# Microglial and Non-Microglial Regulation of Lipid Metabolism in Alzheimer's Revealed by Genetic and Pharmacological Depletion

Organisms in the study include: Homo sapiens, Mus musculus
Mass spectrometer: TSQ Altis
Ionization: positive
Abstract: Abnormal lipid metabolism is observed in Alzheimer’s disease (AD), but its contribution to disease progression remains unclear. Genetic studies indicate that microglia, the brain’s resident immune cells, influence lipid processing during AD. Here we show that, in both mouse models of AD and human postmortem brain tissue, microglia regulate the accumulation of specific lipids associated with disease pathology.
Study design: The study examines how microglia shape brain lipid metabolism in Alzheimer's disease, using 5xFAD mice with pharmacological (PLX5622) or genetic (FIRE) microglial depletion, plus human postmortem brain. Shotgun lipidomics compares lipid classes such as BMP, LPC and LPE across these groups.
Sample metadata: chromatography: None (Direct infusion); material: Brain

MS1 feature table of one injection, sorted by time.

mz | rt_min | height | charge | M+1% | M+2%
984.5 | 6.54 | 2.3e5 | - | - | -
904.1 | 6.54 | 2.2e5 | - | - | -
978.5 | 6.54 | 2.2e5 | - | - | -
961.3 | 6.54 | 2.1e5 | - | - | -
677.4 | 6.55 | 2.7e5 | - | - | -
965.6 | 6.55 | 2.6e5 | - | - | -
922.0 | 6.55 | 2.3e5 | - | - | -
688.6 | 6.55 | 2.3e5 | - | - | -
925.9 | 6.55 | 2.1e5 | - | - | -
903.2 | 6.55 | 1.5e5 | - | - | -
718.4 | 6.57 | 2.7e5 | - | - | -
658.0 | 6.57 | 2.5e5 | - | - | -
638.6 | 6.57 | 2.5e5 | - | - | -
862.9 | 6.57 | 2.4e5 | - | - | -
869.9 | 6.57 | 2.3e5 | - | - | -
924.2 | 6.57 | 2.2e5 | - | - | -
911.1 | 6.57 | 2.2e5 | - | - | -
866.8 | 6.57 | 2.1e5 | - | - | -
937.1 | 6.57 | 1.5e5 | - | - | -
958.4 | 6.58 | 2.3e5 | - | - | -
888.9 | 6.58 | 2.1e5 | - | - | -
892.0 | 6.58 | 2.1e5 | - | - | -
894.9 | 6.59 | 2.7e5 | - | - | -
969.0 | 6.59 | 2.1e5 | - | - | -
974.2 | 6.61 | 2.7e5 | - | - | -
654.0 | 6.61 | 2.6e5 | - | - | -
662.0 | 6.62 | 2.6e5 | - | - | -
873.7 | 6.62 | 2.5e5 | - | - | -
957.9 | 6.62 | 2.5e5 | - | - | -
981.8 | 6.62 | 2.5e5 | - | - | -
905.5 | 6.62 | 2.5e5 | - | - | -
625.8 | 6.62 | 2.3e5 | - | - | -
969.5 | 6.62 | 2.3e5 | - | - | -
984.6 | 6.62 | 2.2e5 | - | - | -
836.0 | 6.62 | 2.1e5 | - | - | -
942.0 | 6.62 | 2.0e5 | - | - | -
918.6 | 6.63 | 2.5e5 | - | - | -
979.8 | 6.63 | 2.4e5 | - | - | -
991.7 | 6.63 | 2.4e5 | - | - | -
706.7 | 6.63 | 2.0e5 | - | - | -
623.0 | 6.65 | 2.6e5 | - | - | -
870.7 | 6.65 | 2.6e5 | - | - | -
702.1 | 6.65 | 2.4e5 | - | - | -
828.8 | 6.65 | 2.4e5 | - | - | -
898.0 | 6.65 | 2.0e5 | - | - | -
988.2 | 6.65 | 1.7e5 | - | - | -
901.9 | 6.66 | 2.6e5 | - | - | -
615.6 | 6.66 | 2.5e5 | - | - | -
936.1 | 6.67 | 2.4e5 | - | - | -
940.7 | 6.67 | 2.4e5 | - | - | -
825.1 | 6.67 | 2.3e5 | - | - | -
888.0 | 6.67 | 2.1e5 | - | - | -
642.7 | 6.69 | 2.7e5 | - | - | -
952.7 | 6.69 | 2.7e5 | - | - | -
905.8 | 6.69 | 2.4e5 | - | - | -
982.9 | 6.69 | 2.4e5 | - | - | -
875.9 | 6.69 | 2.3e5 | - | - | -
989.9 | 6.70 | 2.5e5 | - | - | -
919.2 | 6.70 | 2.3e5 | - | - | -
978.3 | 6.70 | 2.1e5 | - | - | -
955.1 | 6.70 | 1.7e5 | - | - | -
719.4 | 6.71 | 2.6e5 | - | - | -
950.2 | 6.71 | 1.7e5 | - | - | -
986.1 | 6.73 | 2.2e5 | - | - | -
973.0 | 6.73 | 2.1e5 | - | - | -
676.8 | 6.74 | 2.7e5 | - | - | -
871.0 | 6.74 | 2.5e5 | - | - | -
961.3 | 6.74 | 2.5e5 | - | - | -
975.1 | 6.75 | 1.7e5 | - | - | -
891.1 | 6.77 | 2.0e5 | - | - | -
716.7 | 6.78 | 2.7e5 | - | - | -
893.4 | 6.78 | 2.7e5 | - | - | -
705.7 | 6.78 | 2.6e5 | - | - | -
926.4 | 6.78 | 2.6e5 | - | - | -
627.7 | 6.78 | 2.2e5 | - | - | -
716.1 | 6.79 | 2.4e5 | - | - | -
933.9 | 6.79 | 2.4e5 | - | - | -
854.0 | 6.79 | 2.2e5 | - | - | -
957.1 | 6.81 | 2.7e5 | - | - | -
895.1 | 6.81 | 2.1e5 | - | - | -
630.5 | 6.82 | 2.7e5 | - | - | -
689.1 | 6.83 | 2.5e5 | - | - | -
981.2 | 6.83 | 2.4e5 | - | - | -
905.2 | 6.83 | 2.2e5 | - | - | -
972.0 | 6.83 | 2.2e5 | - | - | -
867.7 | 6.83 | 2.0e5 | - | - | -
609.6 | 6.85 | 2.3e5 | - | - | -
938.0 | 6.85 | 1.6e5 | - | - | -
921.9 | 6.86 | 2.7e5 | - | - | -
934.7 | 6.86 | 2.5e5 | - | - | -
977.6 | 6.89 | 2.6e5 | - | - | -
917.1 | 6.89 | 1.7e5 | - | - | -
863.6 | 6.90 | 2.6e5 | - | - | -
940.0 | 6.90 | 2.5e5 | - | - | -
867.0 | 6.90 | 2.5e5 | - | - | -
937.0 | 6.90 | 1.9e5 | - | - | -
857.9 | 6.91 | 2.6e5 | - | - | -
